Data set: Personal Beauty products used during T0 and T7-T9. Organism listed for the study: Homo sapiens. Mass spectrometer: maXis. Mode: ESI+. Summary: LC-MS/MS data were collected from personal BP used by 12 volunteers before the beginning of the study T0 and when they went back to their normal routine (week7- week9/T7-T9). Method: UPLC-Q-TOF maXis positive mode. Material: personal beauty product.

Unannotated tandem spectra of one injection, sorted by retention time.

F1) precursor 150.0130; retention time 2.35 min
strong (>30%): 84.9576 93.0733 107.0322 113.9694 133.0140

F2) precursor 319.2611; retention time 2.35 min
strong (>30%): 140.1047 160.1319 273.2167 274.2176
medium (5-30%): 119.0461 141.1172 143.1246 163.0119 164.1052 205.9781 228.0075 238.9576 247.1237 253.1952 303.0580 304.0209 304.0555 313.3850

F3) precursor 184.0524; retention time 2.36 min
strong (>30%): 84.9668 88.9298 97.9928 99.9468 109.0988 113.9609 125.9856 131.0040 131.0244 140.0800 141.9563 142.9582 149.0809 159.9705 165.0897 168.0659 172.0844 173.0454

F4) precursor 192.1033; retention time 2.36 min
strong (>30%): 131.0722 166.9750 167.9788 168.9744 188.0000 192.1002
medium (5-30%): 176.0554

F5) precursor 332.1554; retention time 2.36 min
strong (>30%): 105.0322 130.9994 149.0587 194.0501 261.1345 267.0320 303.0476 313.2020
medium (5-30%): 103.0491 223.0681 239.0743 243.1242 265.9838 281.2570 286.0582 287.1621 313.1668 324.1462

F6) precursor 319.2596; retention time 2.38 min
strong (>30%): 89.0611 107.0651 121.1004 140.1060 151.0954 160.1337 203.0754 225.0663 261.1363 273.2192 274.0128 274.2224 294.1234 299.0465 302.1693 317.0629
medium (5-30%): 257.0724 291.0155

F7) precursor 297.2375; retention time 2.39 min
strong (>30%): 165.0590 215.1044 239.2385 257.1202 257.2436 273.1448 274.9087 275.1592 279.2270
medium (5-30%): 287.1454

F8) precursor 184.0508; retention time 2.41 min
strong (>30%): 85.0987 113.9598 117.9770 143.9999 148.9768 159.9687 160.9732 161.0457 162.0817 179.9835
medium (5-30%): 98.9713 109.1029 114.9598 118.9398 128.9595 141.9567 161.9729 165.1637

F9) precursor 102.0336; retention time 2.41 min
strong (>30%): 91.0248 97.0282
medium (5-30%): 98.0085

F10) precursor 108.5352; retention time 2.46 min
strong (>30%): 89.3333 97.5171 98.5124 106.5228
medium (5-30%): 96.0075 98.6097 98.6512 100.0084

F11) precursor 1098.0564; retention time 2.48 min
strong (>30%): 177.0526
medium (5-30%): 178.0631 227.1647 364.9518 419.0392 490.0366 628.3770 637.9614 718.8834 765.7231 848.0755 895.2664 927.8991 936.0436 943.9903 945.0033 945.0791 1043.5161

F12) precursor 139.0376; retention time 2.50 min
strong (>30%): 98.9831 110.0623 111.0510 115.9666 120.0459 121.0263 139.0380

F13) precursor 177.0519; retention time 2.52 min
strong (>30%): 177.0523
medium (5-30%): 97.9259 103.0370 106.9924 109.0365 114.0140 131.0836 141.9640 153.9433 157.0419 157.9965 159.9676 167.0289
weak (<5%): 135.9904

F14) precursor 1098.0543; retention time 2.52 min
strong (>30%): 177.0528
medium (5-30%): 139.8754 178.0588 179.0540 179.1418 227.1588 265.1447 335.2602 341.8258 443.0876 639.2626 750.3378 784.1570 940.3488 943.8451 943.9885 944.0955 944.9996

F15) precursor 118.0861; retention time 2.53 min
strong (>30%): 118.0873
medium (5-30%): 91.0419

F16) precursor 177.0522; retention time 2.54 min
strong (>30%): 177.0519
medium (5-30%): 95.0825 97.0054 121.0285 141.9640 157.0420 158.0155 159.9678 161.0584
weak (<5%): 124.9969

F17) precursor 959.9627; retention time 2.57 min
strong (>30%): 177.0502 669.2978 959.9614
medium (5-30%): 187.2130 318.8883 359.9295 395.1281 455.9425 486.2373 503.1359 677.9660 699.3600 751.8412 755.0171 767.7763 915.9414 956.3821 957.9783

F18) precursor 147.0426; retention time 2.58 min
strong (>30%): 88.9804 104.0484 120.1113 121.0390 124.0296 129.1086 129.9797
medium (5-30%): 118.0850 123.9632 128.9460 129.9571

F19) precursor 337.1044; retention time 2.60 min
strong (>30%): 127.1553 133.0873 170.0925 193.0157 199.0472 297.1106 303.0233 311.1296 319.2782 337.1002
medium (5-30%): 218.0592 311.1858 318.1929 320.1819 321.2036
weak (<5%): 90.0827

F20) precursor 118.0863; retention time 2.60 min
strong (>30%): 118.0860
medium (5-30%): 117.0783

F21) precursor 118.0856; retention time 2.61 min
strong (>30%): 118.0862
medium (5-30%): 116.9664 117.9705 118.0309

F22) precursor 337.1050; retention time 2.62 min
strong (>30%): 89.0610 151.0980 177.0538 201.9889 202.8714 205.1116 227.1617 255.9356 257.1455 271.1081 308.8964 309.1375 314.1455 337.1069
medium (5-30%): 233.2211 294.1982 313.1491 319.0800

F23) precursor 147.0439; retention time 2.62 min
strong (>30%): 105.0363 110.0039 124.0274 135.5364

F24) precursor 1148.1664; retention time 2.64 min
strong (>30%): 227.1604
medium (5-30%): 145.1653 227.0898 228.1654 229.1690 229.9357 246.0311 261.1298 371.0152 570.7211 580.2543 702.1755 709.1410 920.5740 943.9918 944.9920 982.2468 1010.6169

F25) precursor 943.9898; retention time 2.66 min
strong (>30%): 943.9888
medium (5-30%): 159.0889 227.1617 267.1100 343.1981 369.0153 464.1463 511.2260 527.8279 625.0624 669.2979 711.2125 735.3401 737.0932 747.1174 808.0907 820.3548 894.9095

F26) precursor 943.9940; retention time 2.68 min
strong (>30%): 943.9940
medium (5-30%): 274.8822 299.0705 488.9502 497.1385 509.1694 520.9765 521.6710 526.3491 539.1324 561.1115 637.3439 682.1498 750.3649 831.4268 851.6860 940.3852 940.9802

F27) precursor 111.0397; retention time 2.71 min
strong (>30%): 88.0228 96.0117 97.0269 99.0108 100.0302

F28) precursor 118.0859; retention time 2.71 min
strong (>30%): 118.0869
medium (5-30%): 100.9489

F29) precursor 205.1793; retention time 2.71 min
strong (>30%): 93.0530 93.0675 115.0735 137.0589
medium (5-30%): 159.0061

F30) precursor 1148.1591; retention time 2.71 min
strong (>30%): 227.1629 228.1629 943.9833
medium (5-30%): 125.0279 126.0570 145.1053 205.1201 223.1080 225.1049 225.1455 226.1770 228.1906 229.1977 563.8223 579.3589 684.2228 766.2455 975.0573

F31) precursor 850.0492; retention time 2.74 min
strong (>30%): 247.9306 256.9671 380.1033 383.3426 515.9565 523.9529 531.9236 657.0522 676.0626 807.9913 808.9880 846.9875 850.0496
medium (5-30%): 244.9534 310.0436 641.0079 643.4110 661.2886

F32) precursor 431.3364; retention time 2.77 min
strong (>30%): 164.8931 227.1615 283.7364 411.0973
medium (5-30%): 186.9930 223.0281 226.0816 228.1187 253.9900 281.1605 304.9438 305.7984 322.1809 327.2290 330.9680 370.8777 395.0534 396.2119

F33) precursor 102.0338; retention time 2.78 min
strong (>30%): 81.5207 88.0210 90.5248 97.0256 99.5347

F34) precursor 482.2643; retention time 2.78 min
strong (>30%): 125.0346 210.9494 224.1545 227.1677 267.1490 303.0476 337.0534 344.1010 367.1578 409.8081 423.2535 435.1973 438.0968 482.2606
medium (5-30%): 253.2173 345.2414 405.0851 477.2273

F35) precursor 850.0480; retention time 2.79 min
strong (>30%): 331.0908 361.1147 675.9814 807.9997 809.0012 850.0428
medium (5-30%): 259.9714 272.9509 297.9302 312.8362 339.9538 388.0041 424.9238 434.9526 508.8375 551.4340 564.9413 614.0330

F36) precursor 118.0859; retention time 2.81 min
strong (>30%): 118.0866
medium (5-30%): 112.9782

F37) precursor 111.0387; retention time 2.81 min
strong (>30%): 87.0050 96.0073 97.0279 111.0404
medium (5-30%): 77.9614 99.0127 100.9748

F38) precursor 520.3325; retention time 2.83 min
strong (>30%): 89.0629 133.0850 137.0215 173.9801 177.1119 177.1463 205.1086 282.1409 305.9857 321.9984 323.0802 485.3080 498.5189 503.0063 503.3027 507.5106 510.0306 520.3259

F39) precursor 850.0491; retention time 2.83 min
strong (>30%): 788.2978 807.9991 809.0063
medium (5-30%): 232.9265 248.1088 299.9269 317.9343 330.2518 340.9252 359.9518 360.9256 442.0123 452.9290 503.9385 504.9923 675.9637 693.9706 810.9973

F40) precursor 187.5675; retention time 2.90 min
strong (>30%): 151.0123 165.0258 176.0578
medium (5-30%): 89.0217 107.0261 111.0762 116.0317 122.0824 134.9492 163.0932 165.0514 166.0310 167.0542 167.0726 171.0949 175.0375 184.9866 185.9803

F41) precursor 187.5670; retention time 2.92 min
strong (>30%): 116.0286 121.0632 127.1061 138.0405 139.0779 165.9644 167.0534 175.0402 175.1123 176.0569 182.9750
medium (5-30%): 104.1336 110.1061 122.0670 129.0364 166.9570 169.0131 177.0168

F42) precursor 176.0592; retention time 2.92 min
strong (>30%): 87.0315 121.0642 130.0432 139.0748 150.1560 152.9582 167.0546 173.1134 176.0616
medium (5-30%): 147.0492 168.1433
weak (<5%): 74.8976

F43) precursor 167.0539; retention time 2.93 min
strong (>30%): 84.9558 98.9496 103.0531 105.9695 121.0630 124.0961 125.9834 131.9249 143.9988 144.9594 147.9667 163.0551

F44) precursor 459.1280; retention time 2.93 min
strong (>30%): 264.9909 275.1559 283.0068 342.0427 345.0675 363.0637 415.0956 457.1247 459.1278
medium (5-30%): 204.9552 284.0478 302.1624 327.0452 341.0229 343.0803 358.7312 365.0506 418.2177

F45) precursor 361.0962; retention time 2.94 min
strong (>30%): 223.0330 241.0363
medium (5-30%): 157.0834 163.0812 169.0183 177.0247 191.1038 195.0305 213.0509 230.9498 240.0220 240.9531 251.0865 258.0614 267.2693 271.1508 312.9417 331.1813

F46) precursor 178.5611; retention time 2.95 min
strong (>30%): 93.0665 116.0288 121.0622 143.1032 145.0791 147.0396 150.0415 157.0394 160.9852 161.0608 162.0033 163.0500 167.0521 170.9960 176.0592 177.0193
medium (5-30%): 121.0282 151.0367

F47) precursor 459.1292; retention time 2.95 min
strong (>30%): 177.1120 236.0074 238.0764 257.1042 264.0000 265.0047 295.1642 299.0637 308.0272 325.9885 327.0555 328.0413 329.0502 345.0585 359.0387 360.0503 364.0765 459.1238

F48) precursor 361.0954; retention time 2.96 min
strong (>30%): 157.0768 177.0195 188.1036 196.0352 201.1282 204.9609 213.0626 223.0233 224.0337 227.1139 241.0390 250.0953 259.0484 285.0605 297.2273 299.0328 314.2091
medium (5-30%): 249.0651

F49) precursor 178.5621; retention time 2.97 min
strong (>30%): 91.0533 107.0199 121.0282 121.0627 122.0099 125.0347 133.0651 147.0324 151.1003 155.9949 161.0558 161.0962 167.0537 176.0630 177.0618
medium (5-30%): 143.1104 163.0602 169.0261

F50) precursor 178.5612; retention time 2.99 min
strong (>30%): 121.0635 132.0367 137.9448 159.0062 160.0708 161.0553 163.1033 167.0572 176.0614 177.0221
medium (5-30%): 115.0693 138.0989 143.9940 169.0105

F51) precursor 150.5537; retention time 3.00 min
strong (>30%): 89.0149 107.0270 110.0248 116.0320 117.0310 119.9545 121.0631 125.0346 128.0418 132.0051 133.0208 148.0586
medium (5-30%): 128.9912 149.0132

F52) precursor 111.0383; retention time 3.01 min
strong (>30%): 87.0030 88.0023 97.0309 99.0170

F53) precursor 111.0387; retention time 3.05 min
strong (>30%): 79.0147 86.9425 87.0018 88.0228 90.0054 91.0248 97.0269 99.0128
medium (5-30%): 99.1019

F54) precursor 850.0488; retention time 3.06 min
strong (>30%): 807.9960 809.0137 850.0526
medium (5-30%): 285.0201 297.9233 348.9599 359.9445 405.1410 431.9643 435.1184 455.0685 484.9713 543.9622 558.9567 622.7335 643.2646 682.3833 745.8463

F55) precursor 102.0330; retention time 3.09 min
strong (>30%): 79.0157 88.0266

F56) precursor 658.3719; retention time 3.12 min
strong (>30%): 205.1118 236.9857 300.9955 303.1792 315.0131 341.2344 391.0725 394.0345 394.1805 396.1287 481.1048 529.1351 539.1880 553.6306 576.2963 593.2029 655.4229 656.3546

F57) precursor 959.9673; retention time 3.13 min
strong (>30%): 129.0522 330.9681 466.0116 485.2870 603.2487 653.0891 705.2401 719.0492 741.2177 776.5383 818.4832 858.7620 894.8687 957.9706 959.9661
medium (5-30%): 304.0558 523.0481 717.0356

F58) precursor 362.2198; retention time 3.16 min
strong (>30%): 89.0630 123.1347 133.0897 156.0992 157.0818 159.0038 163.0856 195.0373 199.1231 214.0736 227.1624 232.0751 235.0769 241.0360 260.0645 265.1643 277.1580 345.1789

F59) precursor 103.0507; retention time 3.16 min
strong (>30%): 88.0224 97.0250 103.0471

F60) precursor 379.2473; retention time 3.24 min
strong (>30%): 124.0851 133.0871 134.0869 144.0776 186.1131 213.0509 221.1416 232.0784 259.2540 267.1166 288.6971 313.1986 353.2252 362.2151 370.7417 371.7165 373.7220 377.1790

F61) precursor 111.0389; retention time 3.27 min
strong (>30%): 98.5092 99.5299
medium (5-30%): 99.0130

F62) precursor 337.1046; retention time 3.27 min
strong (>30%): 89.0612 139.0726 164.9213 173.0430 179.0222 197.0248 224.1548 225.9143 232.0601 269.0307 295.1713 299.1637 303.0826 319.0947 319.7911 337.1039
medium (5-30%): 198.8203 266.0586

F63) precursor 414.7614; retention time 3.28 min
strong (>30%): 89.0612 133.0866 133.9604 167.0342 168.1022 177.1069 219.1264 265.1806 275.9713 337.1961 346.9468 347.9362 388.2160 396.2200 397.2059 406.2507 413.2122 414.7574

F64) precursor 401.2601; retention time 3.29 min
strong (>30%): 89.0612 102.0667 124.0763 131.0723 133.0853 133.1104 155.1074 166.0915 177.1108 188.0986 232.1297 254.1390 262.1205 362.0678 393.8374 394.2439 395.2259 395.7206

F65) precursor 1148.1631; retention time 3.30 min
strong (>30%): 227.1627
medium (5-30%): 150.8073 228.1643 603.0389 617.9611 620.2910 654.8788 673.3368 869.2512 870.5587 943.9703 944.0137 944.9892 1007.9591 1008.7545 1029.5453 1088.2920 1089.9059

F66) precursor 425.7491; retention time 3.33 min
strong (>30%): 89.0598 124.0908 133.0821 134.0892 173.0873 177.1121 199.1287 222.1442 232.1404 272.0190 284.1383 289.1398 303.1793 336.0433 365.1951 385.7481 417.7414 424.2072

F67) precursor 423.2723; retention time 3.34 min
strong (>30%): 89.0616 90.0695 102.0676 133.0855 144.0749 175.1334 177.1127 188.1064 221.1391 232.1417 406.2434 406.7513 415.2597 416.2402 417.2429 417.7381
medium (5-30%): 152.0940 331.2248

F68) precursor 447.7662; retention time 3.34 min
strong (>30%): 102.0686 110.0936 124.0828 133.0863 155.0998 210.1192 238.0274 276.1527 309.2741 395.7213 415.1661 417.2385 428.2745 436.7665 437.2777 439.2554 439.7542 447.7637

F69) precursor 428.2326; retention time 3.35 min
strong (>30%): 210.1252 219.1234 221.1320 227.1633 428.2296
medium (5-30%): 89.0585 135.0994 144.0764 155.0947 166.0874 188.1022 232.1235 254.1348 320.1714 321.0613 395.7331 417.2348 425.7312

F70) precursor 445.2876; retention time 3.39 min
strong (>30%): 102.0687 124.0785 125.0303 133.0841 144.0776 177.1121 221.1343 232.1336 243.1480 276.1484 298.1638 406.2465 428.2631 436.7767 437.2820 439.2537 439.7514 443.2343

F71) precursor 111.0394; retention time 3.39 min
strong (>30%): 87.0075 90.9813 96.0075 97.0275 99.0129

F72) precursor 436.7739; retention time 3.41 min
strong (>30%): 89.0605 107.0713 133.0849 140.0660 177.1110 188.1009 195.1206 221.1319 228.9331 254.0120 283.1807 288.0961 302.1313 328.2034 356.2092 375.2317 406.2343 414.7732

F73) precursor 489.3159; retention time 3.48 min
strong (>30%): 133.0827 155.0949 177.1134 188.1028 195.1206 210.1153 232.1265 233.1241 283.2275 321.0612 472.2855 472.7887 473.2836 480.8022 481.3036 481.8013 483.2809 483.7794

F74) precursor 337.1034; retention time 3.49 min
strong (>30%): 133.0828 136.9938 215.0607 217.0975 236.0471 263.0448 332.1552 335.1765 337.1007
medium (5-30%): 135.0023 137.0566 243.0499 247.1238 261.1363 283.0502 297.1073 303.7472 335.2457
